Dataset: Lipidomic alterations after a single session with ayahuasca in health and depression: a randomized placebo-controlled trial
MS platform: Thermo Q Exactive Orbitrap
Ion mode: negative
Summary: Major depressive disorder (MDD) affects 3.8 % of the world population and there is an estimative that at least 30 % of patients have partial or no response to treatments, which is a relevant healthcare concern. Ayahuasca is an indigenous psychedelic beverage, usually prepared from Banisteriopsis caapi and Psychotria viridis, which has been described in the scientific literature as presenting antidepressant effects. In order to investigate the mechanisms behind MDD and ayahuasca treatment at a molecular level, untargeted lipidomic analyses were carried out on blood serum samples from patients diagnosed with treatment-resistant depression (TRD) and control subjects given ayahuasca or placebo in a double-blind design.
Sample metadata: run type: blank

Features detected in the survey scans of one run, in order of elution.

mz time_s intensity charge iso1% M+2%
537.3463 105 9.7e4 - - -
329.9583 105 8.8e4 - - -
352.8568 105 7.8e4 - - -
561.3070 107 1.3e5 - - -
172.9514 108 1.1e5 - - -
141.0116 109 4.3e5 - - -
140.9735 109 1.8e5 - - -
519.2401 109 9.9e4 - - -
347.8780 109 8.4e4 - - -
350.8500 110 9.2e4 - - -
376.9438 110 8.1e4 - - -
147.0132 110 9.6e4 - - -
410.1621 110 9.0e4 - - -
172.1060 110 8.4e4 - - -
295.1191 112 2.1e5 - - -
146.9610 113 2.1e5 - - -
144.0278 114 2.7e5 - - -
141.0612 114 2.5e5 - - -
141.0061 114 9.7e4 - - -
116.0798 114 9.5e4 - - -
463.0121 114 8.6e4 - - -
169.9358 114 7.8e4 - - -
141.0257 115 2.1e5 - - -
316.9245 115 1.8e5 - - -
381.2103 115 1.2e5 - - -
301.1655 115 9.1e4 - - -
282.9482 115 9.1e4 - - -
387.2023 116 8.9e4 - - -
141.0244 117 2.1e5 - - -
172.9498 118 1.2e5 - - -
146.9177 118 9.6e4 - - -
141.0283 118 8.4e4 - - -
396.1460 118 9.3e4 - - -
818.5853 118 8.0e4 - - -
125.9000 119 1.0e5 - - -
147.9701 119 1.0e5 - - -
191.0561 119 8.1e4 - - -
334.9382 120 8.8e4 - - -
370.9231 120 8.0e4 - - -
240.9454 121 1.2e5 - - -
